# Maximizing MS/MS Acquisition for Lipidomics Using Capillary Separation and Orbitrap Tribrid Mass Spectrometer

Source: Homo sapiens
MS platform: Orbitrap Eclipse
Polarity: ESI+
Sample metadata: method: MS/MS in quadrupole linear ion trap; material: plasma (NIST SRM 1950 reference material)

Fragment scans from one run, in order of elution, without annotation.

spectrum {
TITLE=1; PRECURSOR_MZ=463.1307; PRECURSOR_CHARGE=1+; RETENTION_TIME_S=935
peak_mz,Relative intensity
72.9991,1829
91.0101,1131
148.9720,2378
166.9001,1350
168.0380,747
223.0190,6038
225.0950,1618
280.8710,717
281.2431,587
284.9650,982
298.8980,4285
299.2411,2628
333.0490,608
341.0290,751
341.8320,841
355.0201,2933
359.1070,4177
359.9731,10000
389.3101,4099
430.1480,5277
445.2500,722
445.7780,624
}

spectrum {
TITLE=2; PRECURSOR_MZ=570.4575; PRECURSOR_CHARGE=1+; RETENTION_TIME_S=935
peak_mz,Relative intensity
60.0420,144
83.0660,137
85.0960,664
86.1021,868
87.0741,191
89.0920,1655
104.1031,7979
117.1271,163
125.0591,187
133.1250,1926
177.1210,641
184.0181,10000
221.1650,166
258.0620,209
271.2151,157
283.1130,140
315.3310,149
371.2231,381
510.2801,273
511.3351,1294
552.4240,1517
553.4360,496
}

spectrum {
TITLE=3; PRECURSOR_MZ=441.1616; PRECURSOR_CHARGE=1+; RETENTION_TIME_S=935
peak_mz,Relative intensity
57.0051,1433
69.0480,881
70.9891,1766
81.0480,685
88.9851,5107
95.0890,1033
99.0760,10000
119.1340,909
121.0500,5532
122.9921,568
133.0840,3948
135.0910,1204
147.0641,875
159.0130,4182
165.0161,4480
209.0670,1346
247.1460,2107
265.1730,1429
291.3050,1276
315.2260,1637
352.0790,2646
381.4160,5649
}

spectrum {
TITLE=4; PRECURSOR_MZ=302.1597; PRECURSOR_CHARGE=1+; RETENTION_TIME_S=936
peak_mz,Relative intensity
56.9690,418
66.9540,257
68.9940,292
71.0851,281
81.0650,495
83.0990,302
85.1110,312
99.0561,10000
102.0061,1403
141.1070,498
161.9301,269
170.8960,364
180.0630,829
181.0960,1945
182.0430,1093
195.0210,1293
196.0080,735
202.1310,535
213.0511,1375
236.8400,302
237.2190,842
284.1811,438
}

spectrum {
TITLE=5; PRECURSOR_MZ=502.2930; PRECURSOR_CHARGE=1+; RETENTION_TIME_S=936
peak_mz,Relative intensity
56.9541,721
85.0770,1748
87.0510,679
89.0810,8695
119.1100,659
121.1330,4047
132.9960,10000
135.0740,825
147.0310,1057
149.0930,937
165.0930,6152
177.1120,3223
209.0611,3073
247.1790,3038
271.1421,1206
291.2451,7636
313.3021,1404
335.3350,788
359.2321,8046
361.2961,3867
443.2890,3840
485.4010,3856
}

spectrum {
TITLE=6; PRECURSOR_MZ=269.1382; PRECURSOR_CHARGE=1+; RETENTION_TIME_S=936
peak_mz,Relative intensity
54.9200,4714
55.9350,1371
66.9540,504
69.0470,871
71.0420,657
81.0870,973
83.1030,1088
84.0531,479
95.1070,1267
97.0931,634
99.0611,10000
100.0340,6978
107.1040,771
109.1410,1312
158.0010,1869
175.0761,651
187.8830,515
200.2310,1307
213.1510,882
213.9780,2185
228.0090,1132
251.9861,552
}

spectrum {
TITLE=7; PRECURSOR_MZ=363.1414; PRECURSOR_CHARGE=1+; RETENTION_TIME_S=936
peak_mz,Relative intensity
56.9521,8295
67.0950,1993
71.0451,4794
81.0310,5628
83.0620,1859
85.0881,4388
89.0240,3326
92.9880,1749
95.0890,4029
102.0611,2973
109.0981,1456
123.1180,5913
133.0700,1972
143.0761,4459
149.0450,7782
184.1340,2867
195.0630,1436
202.0780,6563
216.0850,2320
250.9830,10000
284.9220,1575
307.1700,4161
}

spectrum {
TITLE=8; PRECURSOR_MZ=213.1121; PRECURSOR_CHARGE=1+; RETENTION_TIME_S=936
peak_mz,Relative intensity
54.9870,4733
57.0531,3971
66.9310,1294
69.0750,10000
81.0730,1210
83.0200,1733
95.0680,2196
99.0210,6102
107.0800,1270
109.0660,1873
111.0110,1175
119.0500,3995
121.1240,1379
126.0031,3725
136.9880,1656
141.0520,3600
143.0880,2454
148.9660,1393
157.0590,3270
171.0390,3349
195.0610,1323
198.1370,1348
}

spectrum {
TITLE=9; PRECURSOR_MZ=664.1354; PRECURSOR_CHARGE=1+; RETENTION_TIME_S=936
peak_mz,Relative intensity
78.9771,1361
84.1021,1921
97.1160,2034
98.1000,1938
107.0861,1334
112.0190,1488
113.0920,1403
125.1180,2478
126.0811,1130
140.1290,8872
141.1140,5483
142.0820,2217
143.0901,1576
160.0750,2659
168.0910,8589
168.9730,8325
184.0261,1746
186.1840,10000
187.0690,8638
513.6210,1328
540.9800,1429
622.9490,1301
}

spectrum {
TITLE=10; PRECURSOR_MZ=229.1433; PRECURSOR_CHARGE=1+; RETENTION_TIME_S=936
peak_mz,Relative intensity
55.0101,511
57.0140,257
69.0900,1562
72.9550,302
81.0330,197
88.0640,568
95.1131,340
97.0780,224
100.0790,10000
108.1270,564
109.1420,481
114.0490,862
115.1450,463
123.0360,215
131.1000,218
142.0180,198
145.0231,324
147.1590,212
151.0070,352
159.1160,431
173.0201,300
211.2470,211
}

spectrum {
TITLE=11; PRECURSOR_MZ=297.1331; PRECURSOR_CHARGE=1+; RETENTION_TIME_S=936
peak_mz,Relative intensity
54.8951,3425
57.0051,4277
69.0371,2786
71.0171,1797
73.0051,2002
80.9771,3625
83.0190,3281
85.0680,1779
91.0220,2290
93.0980,1316
95.0960,3513
97.0070,2086
109.1291,1995
121.0820,1310
123.0490,1748
133.0750,2942
225.0450,3716
227.0630,10000
241.1310,2625
279.1590,2788
280.9571,2825
283.0250,3674
}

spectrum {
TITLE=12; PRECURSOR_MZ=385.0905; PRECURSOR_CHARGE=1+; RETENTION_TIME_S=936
peak_mz,Relative intensity
73.0620,1486
91.0520,1450
99.0930,1891
102.1030,953
123.0470,1318
149.0661,1824
159.9740,500
167.0390,1432
202.0860,514
215.1230,370
221.1600,3735
225.0630,10000
227.0020,1694
238.9790,4509
243.8900,421
273.1200,788
281.0750,467
295.0090,1125
299.0421,2295
329.1281,1271
356.6880,1710
367.3410,343
}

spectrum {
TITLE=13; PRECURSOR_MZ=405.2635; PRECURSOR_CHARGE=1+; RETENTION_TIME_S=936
peak_mz,Relative intensity
56.9491,2882
69.0120,657
71.0220,5139
85.0630,2365
95.0601,2061
109.0950,2495
113.0920,10000
121.0700,766
123.0701,654
127.1170,1421
148.9140,8938
151.0030,640
223.0251,681
228.0390,1037
240.9750,730
298.1690,1398
332.0741,706
345.2480,800
349.2510,1018
359.1370,1154
363.0721,655
387.2970,1673
}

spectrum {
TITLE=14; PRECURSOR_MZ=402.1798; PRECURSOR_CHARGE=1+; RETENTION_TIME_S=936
peak_mz,Relative intensity
72.9921,1436
99.0480,10000
100.0470,3159
121.0300,2847
125.1390,2155
149.0761,2783
150.0450,1510
166.9500,2168
167.9980,1520
171.0701,1399
221.0430,2253
222.0810,4080
225.0030,8271
226.0290,7466
227.0611,1265
239.0571,2964
240.0361,4680
261.1390,1782
295.0970,2233
296.0920,6519
300.0750,3386
314.0860,2856
}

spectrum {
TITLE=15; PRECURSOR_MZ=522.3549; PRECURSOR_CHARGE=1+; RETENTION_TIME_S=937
peak_mz,Relative intensity
59.9370,188
86.0950,767
104.1311,6924
105.1050,1272
184.0790,10000
184.9900,1606
186.0430,1135
225.0690,201
258.0880,164
284.1260,399
339.2840,234
445.2610,104
461.2200,158
504.3581,1819
522.3621,5591
}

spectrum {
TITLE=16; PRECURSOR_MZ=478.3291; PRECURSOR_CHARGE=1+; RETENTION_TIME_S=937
peak_mz,Relative intensity
61.9940,1061
81.1061,379
86.0820,4264
95.1240,486
124.9950,582
149.1060,336
155.0260,346
162.9720,1065
181.0250,424
183.9710,433
225.0980,378
226.9530,437
239.1490,514
240.0610,532
263.2430,605
297.1600,383
301.0670,699
306.2910,808
337.3151,10000
371.0951,622
419.2810,3475
460.3690,414
}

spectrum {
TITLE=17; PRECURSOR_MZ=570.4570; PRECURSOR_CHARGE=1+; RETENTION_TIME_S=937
peak_mz,Relative intensity
59.9920,280
71.0210,508
72.0880,108
86.0930,947
87.0711,279
89.1060,996
90.1010,174
105.1160,1735
125.0290,199
133.0730,1032
134.0581,260
177.1331,279
184.0750,10000
185.0461,2394
258.1561,147
371.2690,107
372.1990,109
512.1810,299
553.3920,2252
554.3290,199
554.6370,166
}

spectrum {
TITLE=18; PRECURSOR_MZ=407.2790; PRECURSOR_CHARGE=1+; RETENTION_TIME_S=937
peak_mz,Relative intensity
56.9320,2112
69.0540,1569
71.0980,2749
80.9721,310
83.0190,360
85.0800,1459
89.0670,3472
107.0870,345
109.0880,370
123.1630,407
133.0920,2028
149.0461,7510
151.0211,427
167.0441,670
177.1510,343
239.1151,400
305.2101,313
321.1950,303
351.1300,1254
371.3690,375
389.3950,1110
407.2770,10000
}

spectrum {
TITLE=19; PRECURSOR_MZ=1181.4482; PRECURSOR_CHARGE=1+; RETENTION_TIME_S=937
peak_mz,Relative intensity
86.0960,1024
104.0891,363
146.9690,3037
158.1031,208
184.0870,368
266.9300,225
313.0290,479
445.0911,261
459.2671,10000
497.1010,301
518.3770,9219
563.4410,356
620.9220,249
646.8190,259
649.6810,231
652.2261,248
767.6590,321
851.5960,251
903.0480,334
945.6281,316
988.4730,488
1135.8130,324
}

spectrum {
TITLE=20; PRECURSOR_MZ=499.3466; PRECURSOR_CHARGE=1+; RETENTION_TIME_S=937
peak_mz,Relative intensity
60.0540,108
71.0190,114
87.0860,238
88.9930,398
105.0400,124
121.0780,285
133.0941,273
159.0611,454
165.0960,240
184.0550,10000
185.0020,6514
186.0600,8745
187.0721,2186
261.2550,148
305.2610,218
315.1750,109
379.2390,172
397.2401,156
481.3240,606
}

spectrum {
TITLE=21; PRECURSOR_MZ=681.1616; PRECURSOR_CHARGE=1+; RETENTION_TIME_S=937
peak_mz,Relative intensity
66.9841,595
79.0160,1135
95.0841,613
97.1060,1925
98.1321,526
107.0291,854
111.9850,792
125.1601,685
140.1130,5229
142.1810,1642
149.0460,594
167.0911,522
168.0740,9180
182.1280,527
184.0090,1616
186.0520,10000
221.0781,614
225.0040,1694
239.0110,1013
530.1810,1072
646.1140,2379
663.3531,937
}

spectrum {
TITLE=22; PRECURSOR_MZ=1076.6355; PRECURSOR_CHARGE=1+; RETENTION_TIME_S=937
peak_mz,Relative intensity
104.1070,617
110.9670,1635
128.9840,2922
146.9711,1949
165.0450,690
183.0050,862
201.1830,6880
245.2761,721
254.8700,1023
255.1800,700
313.2810,6753
383.0910,869
401.2401,10000
401.8150,1941
459.1721,1414
509.1121,934
518.3510,2230
519.2131,545
601.3561,1647
783.0530,641
801.3040,536
801.7050,663
}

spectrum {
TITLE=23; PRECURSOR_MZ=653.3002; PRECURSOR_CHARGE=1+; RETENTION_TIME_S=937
peak_mz,Relative intensity
83.0240,822
86.0760,811
146.9750,1863
181.0710,1088
184.0760,7080
185.0650,2744
186.1070,746
313.2760,2764
314.1830,1077
367.2080,931
368.1121,1044
369.0601,3018
370.1971,3877
459.1910,3691
486.0851,856
518.4140,4854
541.1450,699
541.9800,829
542.3690,904
581.1950,1307
597.2791,1682
598.3130,10000
}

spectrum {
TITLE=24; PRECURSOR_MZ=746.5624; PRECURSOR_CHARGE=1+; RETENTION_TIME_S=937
peak_mz,Relative intensity
71.0110,2195
84.0060,594
85.0330,1796
86.1130,815
87.0300,1069
89.0441,10000
99.0021,742
104.0701,634
117.1160,1730
131.1451,1243
133.0130,9873
147.0150,608
177.0900,1672
184.0450,7451
221.1280,1384
271.2420,619
315.3481,645
459.2981,765
518.5350,689
547.3650,745
676.9260,1026
728.3320,1266
}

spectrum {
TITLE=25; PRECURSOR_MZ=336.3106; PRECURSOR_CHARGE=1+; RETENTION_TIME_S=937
peak_mz,Relative intensity
56.9991,10000
66.9760,1743
71.0670,8268
81.0210,4798
83.1011,4689
85.0791,5205
89.0721,6773
93.0210,1458
95.0471,5294
107.1230,1807
109.1140,3884
121.0630,1645
123.1570,3024
132.9961,3960
135.1370,1795
149.0950,1828
151.0950,5082
161.1871,1939
163.1581,1514
280.0880,1294
301.0910,1247
319.2420,6451
}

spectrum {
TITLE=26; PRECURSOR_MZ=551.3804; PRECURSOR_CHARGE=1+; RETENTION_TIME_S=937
peak_mz,Relative intensity
73.0080,464
86.0790,1017
104.0751,7075
119.1151,656
146.9570,677
149.0110,1522
166.8890,909
221.0190,2842
222.0611,2288
224.9561,2211
226.0020,1461
239.0051,5210
240.0750,3489
295.1431,995
296.0720,1962
299.0590,1656
300.0700,1691
314.0410,448
346.2390,435
369.1071,1083
370.0811,1942
492.2780,10000
}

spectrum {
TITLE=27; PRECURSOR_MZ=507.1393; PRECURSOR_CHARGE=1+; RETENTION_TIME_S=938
peak_mz,Relative intensity
59.9831,217
86.1060,680
122.9670,4438
123.9641,1114
124.9350,135
137.9930,209
184.0770,10000
258.0851,270
323.1670,111
325.2770,281
379.1820,746
411.0630,207
412.1760,1044
435.2500,463
490.4210,2035
}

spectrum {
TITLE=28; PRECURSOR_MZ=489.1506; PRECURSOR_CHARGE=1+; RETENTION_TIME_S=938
peak_mz,Relative intensity
95.1040,493
105.0611,10000
119.1491,373
120.0850,322
121.0550,235
122.9851,5670
197.0980,412
318.9490,364
319.2560,477
393.0840,798
401.1730,377
411.0870,6961
418.9400,562
433.2300,351
471.2940,468
}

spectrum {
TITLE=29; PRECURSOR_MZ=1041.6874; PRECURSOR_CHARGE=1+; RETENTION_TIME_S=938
peak_mz,Relative intensity
86.0830,476
124.9550,128
184.0910,10000
459.1810,103
478.4431,177
496.3260,1509
528.4040,500
546.3840,3750
560.2620,118
}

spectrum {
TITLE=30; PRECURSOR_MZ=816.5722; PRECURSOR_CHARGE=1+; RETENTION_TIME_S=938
peak_mz,Relative intensity
85.0501,309
86.0300,1175
96.1310,292
104.0290,768
146.9091,2744
184.1260,1062
209.1701,389
257.2620,259
276.3020,260
302.1730,526
313.3330,1772
320.0060,271
450.3590,318
459.3630,8286
517.9431,521
518.3140,10000
519.4000,486
606.1481,634
621.4380,337
658.4391,256
753.6440,356
780.6630,249
}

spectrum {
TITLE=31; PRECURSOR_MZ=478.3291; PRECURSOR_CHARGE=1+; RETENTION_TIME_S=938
peak_mz,Relative intensity
61.9241,684
95.0670,633
101.9960,631
123.1600,938
162.9290,765
184.0500,919
201.9560,1575
227.0220,843
240.9740,781
284.1400,589
284.7040,881
296.2141,1469
307.1620,735
321.2790,853
335.0220,796
337.2270,1495
338.2180,10000
372.1400,850
419.2520,1396
420.2061,1868
443.2860,731
461.3500,881
}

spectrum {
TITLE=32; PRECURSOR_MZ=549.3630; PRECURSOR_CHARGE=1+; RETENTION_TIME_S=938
peak_mz,Relative intensity
59.9460,240
86.1180,801
105.1401,3440
106.1340,1580
107.0630,148
119.0580,491
120.0940,136
125.0011,139
132.9171,129
184.0251,7944
185.0331,4160
186.0461,4131
187.0610,621
259.2331,115
364.3970,109
366.3120,138
472.2630,185
489.1971,168
513.3571,245
513.6960,113
531.3900,2773
549.3680,10000
}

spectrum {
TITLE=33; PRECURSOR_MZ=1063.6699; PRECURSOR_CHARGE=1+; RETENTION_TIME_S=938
peak_mz,Relative intensity
86.0870,1239
104.0881,5757
146.9870,2693
198.0001,177
257.1341,127
313.2260,1924
313.6801,325
335.2331,131
459.3460,6445
460.0400,192
460.3520,127
465.2081,155
509.2820,10000
509.8441,367
510.3340,167
518.0261,325
518.4230,5654
560.3901,150
568.3701,4841
}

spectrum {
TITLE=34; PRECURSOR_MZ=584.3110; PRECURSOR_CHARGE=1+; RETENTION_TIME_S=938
peak_mz,Relative intensity
85.1061,795
86.0981,1737
88.9590,1466
101.0460,453
102.0340,359
104.0990,10000
119.1171,719
123.0890,425
133.1101,1555
147.0871,486
183.9360,439
216.0050,378
286.2050,441
371.2471,358
375.8640,442
376.1990,495
383.7721,517
495.4270,376
510.0540,369
513.3621,743
525.2740,6523
531.6230,395
}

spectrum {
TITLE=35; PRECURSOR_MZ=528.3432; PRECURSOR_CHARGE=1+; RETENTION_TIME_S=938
peak_mz,Relative intensity
56.9530,458
69.0491,528
71.0160,728
83.0741,730
86.0871,4495
87.0560,471
89.1070,1252
93.0770,583
95.0421,509
102.1031,1008
104.0591,3066
111.1200,635
121.0781,560
125.0461,870
133.1140,1033
135.1030,482
163.0190,980
184.0461,4990
387.3391,10000
469.3530,2678
510.3911,927
511.3770,587
}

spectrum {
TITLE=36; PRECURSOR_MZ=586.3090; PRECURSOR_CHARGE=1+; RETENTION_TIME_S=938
peak_mz,Relative intensity
86.0850,1032
87.0670,305
89.0120,408
105.0790,258
133.0410,220
146.9250,2583
183.9300,202
202.1140,255
229.1300,196
239.1591,293
262.2920,199
283.0710,218
284.9200,325
313.3421,1641
335.2810,271
415.0751,190
459.3361,10000
486.4420,237
517.8420,267
518.3441,7334
518.8130,524
527.2050,1001
}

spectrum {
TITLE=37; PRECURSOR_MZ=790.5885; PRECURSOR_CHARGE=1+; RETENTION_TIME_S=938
peak_mz,Relative intensity
85.0350,897
87.0170,1047
89.0620,10000
116.8580,629
131.0291,1048
133.0480,9053
142.0790,485
147.0330,657
175.0501,683
177.1160,1510
184.0381,2920
185.1571,461
201.0420,641
201.9850,619
313.3441,505
328.1871,607
459.2810,1511
518.0020,575
518.3410,3965
699.3380,447
705.3310,1082
734.3470,450
}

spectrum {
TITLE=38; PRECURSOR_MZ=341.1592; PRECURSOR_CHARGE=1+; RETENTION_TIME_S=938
peak_mz,Relative intensity
56.9550,2026
69.0041,5063
71.0290,1538
72.9790,9688
81.0570,2991
83.1021,4365
91.0471,10000
95.1330,3770
97.1190,3972
99.0171,6606
109.1240,1958
111.0930,2563
119.1121,1290
121.1210,1361
123.1280,2389
133.0290,1343
147.0370,1550
151.1580,1410
245.1631,1594
323.2080,1914
324.8190,2163
325.2041,1384
}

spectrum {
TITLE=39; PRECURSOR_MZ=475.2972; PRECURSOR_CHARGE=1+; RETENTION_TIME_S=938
peak_mz,Relative intensity
71.0351,167
81.0290,175
95.0500,175
97.0790,163
109.0110,213
119.0161,179
123.0510,187
159.0131,1221
160.0160,406
162.9880,242
179.1410,166
180.9680,232
251.0280,765
307.1260,3779
313.0660,190
362.7680,218
363.1910,10000
363.7800,178
397.4091,226
398.2650,2028
419.1530,1635
457.3300,488
}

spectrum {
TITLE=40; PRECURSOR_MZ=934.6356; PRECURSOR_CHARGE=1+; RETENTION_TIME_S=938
peak_mz,Relative intensity
82.9970,317
86.0480,1332
101.0360,348
146.9620,2412
184.0270,2372
339.0000,373
398.2340,462
438.3381,587
459.2820,8794
460.1201,835
511.4050,404
518.0831,838
518.4901,10000
520.5010,618
580.3220,352
676.3290,414
761.5181,556
827.7571,611
845.7930,392
878.5800,377
905.0030,443
916.4850,1086
}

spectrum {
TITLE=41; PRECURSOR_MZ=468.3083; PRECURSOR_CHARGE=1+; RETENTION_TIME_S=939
peak_mz,Relative intensity
57.0080,241
71.0810,303
85.1170,282
87.0721,179
89.1031,10000
104.0641,425
133.0901,9146
151.0520,201
177.0921,3164
184.0791,527
195.1420,858
221.1331,273
239.1940,823
283.2371,9136
284.0911,108
451.3220,246
}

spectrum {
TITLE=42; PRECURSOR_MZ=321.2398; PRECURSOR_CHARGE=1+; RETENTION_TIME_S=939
peak_mz,Relative intensity
56.9440,5151
69.0941,1536
71.0501,5195
80.9381,1593
85.1060,3293
89.0411,10000
93.0550,1426
95.0611,2162
101.0140,1799
107.0550,1851
109.0111,2166
123.1030,2246
133.1431,4395
151.1131,6777
159.1241,1860
164.9801,1552
202.1430,1409
234.0450,1812
266.2231,1459
304.1320,1805
304.9730,1624
305.3440,1592
}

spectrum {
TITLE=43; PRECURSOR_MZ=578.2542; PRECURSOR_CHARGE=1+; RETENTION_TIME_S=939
peak_mz,Relative intensity
86.0320,1667
104.0510,2242
118.9900,461
137.0760,325
146.8660,703
159.0271,531
184.0711,1028
205.0571,334
252.0031,690
262.9441,3149
267.9471,8262
269.9181,663
283.8790,2471
293.9241,1719
321.9561,10000
399.1991,467
459.2680,2751
466.2070,681
507.1640,670
518.3621,3250
525.2200,563
560.2371,431
}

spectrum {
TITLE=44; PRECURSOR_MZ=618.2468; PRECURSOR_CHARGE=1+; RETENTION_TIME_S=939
peak_mz,Relative intensity
67.0450,258
102.1280,374
104.1100,1077
184.1090,1093
205.9390,554
222.0420,277
246.8911,230
299.0380,563
305.9330,10000
313.3221,329
357.7020,897
384.8230,257
385.7000,1348
400.7650,466
426.9040,324
427.8140,856
442.7220,360
469.8060,831
511.8791,458
544.3500,273
554.0270,482
618.2380,3774
}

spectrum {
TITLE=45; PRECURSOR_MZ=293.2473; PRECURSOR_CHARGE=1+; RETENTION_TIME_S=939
peak_mz,Relative intensity
66.8941,533
69.1030,595
70.9500,601
81.0950,1300
83.0111,757
95.0640,1365
97.0720,662
101.0291,3911
107.0630,651
121.1080,728
123.0500,10000
135.0190,756
137.0470,632
148.9561,2136
151.1400,595
167.0171,477
173.0790,551
177.0100,906
196.9790,1019
237.1230,656
257.1820,1351
275.1690,1425
}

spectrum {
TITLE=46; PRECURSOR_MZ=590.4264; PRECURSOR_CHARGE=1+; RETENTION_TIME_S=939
peak_mz,Relative intensity
71.0721,2363
85.1220,1564
87.0580,1111
89.0310,9819
104.0500,1943
121.1171,1746
130.0070,848
133.0540,10000
147.1060,1547
163.1330,1141
165.0630,2581
177.0860,3503
209.2040,1852
221.2320,1139
247.1810,4202
291.3220,9893
328.1450,1025
335.1871,1328
447.2560,1605
531.1971,1489
573.4531,3237
590.4340,5371
}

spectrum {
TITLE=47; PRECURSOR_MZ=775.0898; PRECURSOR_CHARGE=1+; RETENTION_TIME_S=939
peak_mz,Relative intensity
100.8811,1027
121.0581,10000
145.0011,1064
149.0750,3040
169.1320,1209
194.9770,1710
197.0410,8726
202.0740,1182
217.0211,4312
383.6500,974
425.7150,1571
467.8091,2072
509.6700,945
510.0301,1205
518.2120,1032
525.7521,933
541.7661,1780
567.3591,922
577.9200,1481
590.9221,841
605.0590,1458
715.0380,2974
}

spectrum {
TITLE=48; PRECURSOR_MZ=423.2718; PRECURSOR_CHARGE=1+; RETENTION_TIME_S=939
peak_mz,Relative intensity
56.9610,2199
71.0100,1648
83.0691,1959
85.0681,877
95.1090,1869
97.0790,1184
109.0630,1420
113.0610,3224
114.0610,1509
123.1140,1334
133.1400,1067
135.1061,1435
149.0260,4982
165.0861,908
303.2740,6470
303.8641,979
363.2700,10000
367.2590,1790
377.2171,947
387.3740,878
405.0450,874
405.4360,3237
}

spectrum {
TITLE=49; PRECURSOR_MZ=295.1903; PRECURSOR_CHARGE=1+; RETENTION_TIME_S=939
peak_mz,Relative intensity
56.9800,676
68.9790,183
73.0321,2172
81.0601,279
83.0790,179
91.0611,2170
95.0720,267
97.1261,159
123.1440,230
132.9971,177
137.0961,203
149.0470,137
175.0750,132
193.0840,153
209.0290,134
221.1100,268
225.0170,10000
227.0381,1620
228.9690,259
239.0291,208
249.0501,143
277.1360,250
}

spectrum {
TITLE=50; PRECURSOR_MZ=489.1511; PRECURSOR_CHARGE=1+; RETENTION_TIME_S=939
peak_mz,Relative intensity
74.0230,1570
86.0860,1327
95.0450,884
99.0340,1670
104.0740,1384
105.0490,10000
106.0780,3083
123.0011,6221
124.0060,1844
158.9490,749
181.9991,701
246.0431,1084
331.2331,818
394.1960,838
402.2580,734
411.1281,1685
412.1530,7803
420.0480,1161
431.2410,5371
455.4830,847
472.3640,1102
473.2960,1193
}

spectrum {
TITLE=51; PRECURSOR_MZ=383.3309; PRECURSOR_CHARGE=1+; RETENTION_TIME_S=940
peak_mz,Relative intensity
56.9711,3657
58.9060,5288
67.0760,4033
68.9781,5083
81.0050,5322
85.0750,5239
95.0810,8423
97.0811,3809
102.0790,5059
107.0640,4231
109.0840,7148
111.0550,3782
121.1080,7866
122.9951,6274
135.0880,5586
202.1060,7656
227.1780,3923
258.2120,3916
284.1880,3721
349.2210,4182
356.9920,4272
366.3490,10000
}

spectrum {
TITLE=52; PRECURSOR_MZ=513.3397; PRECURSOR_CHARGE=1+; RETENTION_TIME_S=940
peak_mz,Relative intensity
71.0480,261
87.0290,300
90.0161,1565
131.0540,228
133.0910,10000
134.0701,2900
177.0280,2627
178.0461,1210
184.1520,154
195.0080,190
221.1231,460
222.1241,316
239.0870,562
240.0370,341
283.1631,437
284.2031,596
326.7431,150
327.1880,4941
328.2210,5405
453.3060,300
495.3890,197
496.3760,232
}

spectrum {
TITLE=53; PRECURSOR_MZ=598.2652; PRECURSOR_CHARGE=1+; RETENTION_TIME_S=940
peak_mz,Relative intensity
86.0571,1133
86.9550,870
89.0480,472
104.0961,1282
111.1291,384
123.1290,655
133.0231,563
184.1250,10000
215.1251,410
256.0141,462
271.8460,481
281.9810,5044
297.8971,380
312.3180,393
313.9370,2010
493.2431,1002
496.2650,5630
527.4421,455
542.2320,1078
545.3930,411
552.3110,5620
580.3090,1217
}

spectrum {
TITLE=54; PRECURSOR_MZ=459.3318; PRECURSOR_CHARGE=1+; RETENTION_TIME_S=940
peak_mz,Relative intensity
57.0221,881
81.0760,520
95.0930,787
109.0430,415
119.1010,555
123.1080,461
146.9801,8315
148.0210,714
149.0101,599
159.0361,2712
160.0941,959
167.0240,543
222.1910,414
225.0101,579
226.0990,539
239.0980,520
240.0890,757
246.1420,399
258.2420,424
313.2890,847
314.3510,10000
382.2961,5205
}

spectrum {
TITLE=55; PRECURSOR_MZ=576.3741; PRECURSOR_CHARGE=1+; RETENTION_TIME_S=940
peak_mz,Relative intensity
86.0240,1887
104.1231,2097
116.9970,1696
119.0060,2024
133.1540,3032
146.8480,1956
147.1640,1974
159.0211,7554
159.9730,1882
183.9050,3635
185.0150,1893
355.0540,2113
380.3371,2097
398.1960,4976
427.1501,2075
459.3931,2307
460.2420,9761
503.1930,1704
517.2300,1831
519.3630,10000
521.0151,1462
559.3820,3025
}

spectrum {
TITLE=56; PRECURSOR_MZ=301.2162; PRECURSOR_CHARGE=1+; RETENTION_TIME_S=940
peak_mz,Relative intensity
56.9721,667
81.0800,457
95.0791,601
107.0300,420
109.1411,942
120.1580,496
121.0750,531
123.0921,436
133.1461,901
146.9460,491
159.0300,615
161.0321,458
173.1160,986
180.0741,10000
181.0681,5938
194.1331,6919
195.0880,6597
213.0701,454
255.1720,842
283.0941,1416
285.1111,714
286.2321,442
}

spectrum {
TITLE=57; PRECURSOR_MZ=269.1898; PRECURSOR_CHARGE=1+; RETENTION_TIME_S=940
peak_mz,Relative intensity
54.9271,4065
57.0330,1946
69.0720,1118
71.0270,634
83.0900,1174
85.0860,635
95.1150,1006
97.1350,813
99.0471,10000
107.0660,615
109.0321,1193
121.1011,471
123.1550,682
135.1190,526
149.0391,374
173.1300,318
185.0741,367
195.1470,461
209.1680,519
213.0850,1791
227.2400,429
251.1450,601
}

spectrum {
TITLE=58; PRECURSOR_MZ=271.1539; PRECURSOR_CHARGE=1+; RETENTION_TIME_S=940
peak_mz,Relative intensity
54.9850,3038
56.9450,6608
71.0050,3461
81.1111,4963
88.0080,3525
88.9690,2945
93.0181,2807
95.0971,5905
97.1140,4678
109.1280,8234
121.0151,10000
133.1191,3921
142.0731,4420
147.0520,5044
159.1390,3439
173.1580,3006
197.0810,3895
211.1100,3402
215.1570,7125
225.2360,5854
229.0771,6811
253.2260,5033
}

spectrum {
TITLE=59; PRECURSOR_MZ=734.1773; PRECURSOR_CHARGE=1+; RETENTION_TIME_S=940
peak_mz,Relative intensity
87.0220,875
149.0361,3330
151.0100,677
184.0570,10000
210.0931,3513
212.1870,2225
237.9691,1699
251.9690,704
256.1190,1091
313.1960,1150
317.0391,657
383.0600,754
401.1351,955
426.3800,933
437.2801,1284
459.0740,899
459.4020,1642
510.8121,914
518.2820,2346
526.6351,1458
533.9520,1136
564.9641,823
}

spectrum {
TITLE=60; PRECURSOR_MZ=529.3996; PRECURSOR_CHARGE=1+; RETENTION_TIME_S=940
peak_mz,Relative intensity
60.0011,126
86.0930,526
89.0550,111
124.9910,114
133.0721,104
184.1001,10000
184.9261,111
258.1081,181
346.2961,316
388.3791,262
452.2770,152
511.4120,1782
}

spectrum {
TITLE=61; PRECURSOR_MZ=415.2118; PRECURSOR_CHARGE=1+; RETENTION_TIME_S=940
peak_mz,Relative intensity
57.0231,101
71.0031,145
72.9550,131
85.0640,172
90.9741,175
95.0971,109
97.0190,111
111.0470,121
119.0711,10000
120.0530,5615
123.1291,170
129.0700,114
133.0510,281
134.0810,110
135.0470,315
202.2070,280
216.1470,287
272.1010,125
273.1740,195
297.2480,157
345.1000,125
346.0310,295
}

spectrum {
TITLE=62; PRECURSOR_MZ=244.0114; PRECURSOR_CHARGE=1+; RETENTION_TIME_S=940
peak_mz,Relative intensity
54.9080,10000
56.9600,1445
58.0730,729
69.0100,825
73.0321,3184
84.9071,1041
95.0741,562
111.9670,1294
113.8540,562
121.0520,788
129.9131,734
131.8340,820
141.1831,539
141.9780,536
157.9640,577
160.0010,4475
161.9830,1107
163.0641,755
180.1030,620
187.8780,662
216.0030,2573
226.0760,1687
}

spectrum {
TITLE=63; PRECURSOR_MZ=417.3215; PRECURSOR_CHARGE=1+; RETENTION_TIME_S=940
peak_mz,Relative intensity
56.9030,1534
67.0250,1787
68.9840,2238
83.0880,2004
95.1270,3928
97.0530,3301
109.0410,1704
110.9930,1697
119.0991,2122
120.1080,1831
121.1100,1509
133.1571,1547
142.0141,2019
183.0871,1290
187.0950,2783
245.2830,1570
263.2861,1647
266.2750,2118
271.2090,5454
340.1510,1865
341.2520,10000
383.3370,5527
}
